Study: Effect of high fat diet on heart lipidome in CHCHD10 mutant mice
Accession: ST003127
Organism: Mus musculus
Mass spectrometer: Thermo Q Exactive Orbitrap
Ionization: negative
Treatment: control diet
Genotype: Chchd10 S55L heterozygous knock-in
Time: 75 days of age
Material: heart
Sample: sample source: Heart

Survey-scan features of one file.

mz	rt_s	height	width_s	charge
908.5347	1226	7.2e4	11	1
931.5432	1226	6.4e4	13	-
955.5413	1226	5.0e4	11	-
1006.5393	1226	4.9e4	9	-
895.6789	1226	4.8e4	6	1
910.6558	1227	5.4e5	11	-
868.6452	1227	2.2e5	9	1
919.6311	1227	1.5e5	11	1
940.6269	1227	6.3e4	14	-
1344.1204	1227	5.6e4	5	1
930.5263	1227	4.6e4	6	-
678.5300	1228	4.8e5	11	1
934.6560	1228	1.1e5	12	1
699.4308	1230	5.0e4	5	-
564.5352	1231	2.8e5	9	1
724.5202	1231	1.6e5	9	1
689.4022	1231	8.2e4	8	1
751.6214	1231	7.6e4	8	1
709.4589	1231	5.7e4	7	-
978.6434	1231	5.7e4	8	-
956.5617	1232	8.9e4	7	1
883.5810	1232	5.4e4	7	1
878.5467	1232	4.7e4	6	-
679.5637	1233	6.2e5	9	1
1016.7271	1233	4.3e5	9	1
888.5759	1233	3.5e5	8	1
595.5431	1233	2.2e5	9	1
905.5659	1233	1.4e5	7	1
1239.7803	1233	1.2e5	18	1
642.5685	1233	8.1e4	9	-
1084.7156	1233	7.6e4	7	1
1033.7166	1233	4.8e4	8	1
848.5799	1234	3.4e5	8	-
865.5744	1234	2.5e5	9	-
652.5449	1234	1.9e5	9	-
790.5771	1234	1.9e5	8	1
712.5665	1234	1.8e5	9	1
916.5683	1234	1.2e5	9	-
933.5626	1234	9.1e4	6	1
894.6232	1234	8.9e4	11	-
843.5924	1234	8.9e4	8	-
862.5584	1234	8.2e4	14	-
659.5583	1234	7.1e4	11	-
870.6551	1234	6.8e4	12	1
940.5683	1234	5.3e4	9	-
742.5723	1234	5.1e4	22	-
762.6037	1235	3.7e5	9	1
864.5756	1235	2.5e5	6	-
732.5551	1235	2.5e5	8	1
872.5809	1235	1.9e5	9	1
881.5656	1235	9.2e4	7	-
717.4136	1235	7.3e4	6	-
902.7286	1235	6.4e4	5	-
932.5621	1235	5.5e4	6	-
681.5327	1235	5.4e4	19	-
826.5601	1237	2.5e5	8	1
715.4177	1237	1.1e5	6	-
788.6187	1237	1.0e5	9	1
843.5498	1237	9.7e4	6	-
894.5465	1237	8.4e4	7	-
1007.7014	1237	6.6e4	8	-
916.7444	1237	4.8e4	5	-
822.5999	1238	6.4e5	14	1
590.5505	1238	4.4e5	10	1
695.5471	1238	1.2e5	20	-
945.6161	1238	1.2e5	13	1
996.6163	1238	1.2e5	8	1
735.4749	1238	1.1e5	10	1
879.6348	1238	8.0e4	15	-
1058.6998	1238	6.9e4	6	-
1013.6048	1238	5.6e4	5	-
664.5522	1238	5.2e4	7	-
858.5249	1238	5.1e4	23	-
787.5238	1239	6.3e4	8	-
681.5876	1239	5.2e4	6	-
928.6272	1240	6.3e5	16	1
942.6516	1240	4.4e5	10	1
936.6693	1240	1.7e5	13	1
770.5327	1240	1.7e5	8	1
1010.6421	1240	1.3e5	9	1
777.6377	1240	1.2e5	12	-
678.5618	1240	8.4e4	12	-
1571.2428	1240	7.7e4	6	1
309.1710	1240	6.7e4	37	-
1320.1178	1240	6.3e4	6	1
680.5849	1240	6.1e4	7	-
918.5921	1240	5.5e4	12	-
944.7067	1240	5.5e4	6	-
884.7359	1240	5.2e4	12	1
380.2717	1240	4.6e4	23	-
877.6293	1241	4.8e5	15	1
688.5890	1241	4.7e5	10	1
796.5483	1241	4.6e5	12	1
993.6506	1241	4.5e5	10	1
1383.8737	1241	4.0e5	9	1
1541.2382	1241	2.8e5	7	1
705.5797	1241	2.4e5	10	1
774.5820	1241	1.7e5	7	1
909.6429	1241	1.3e5	9	-
1002.5986	1241	1.3e5	8	1
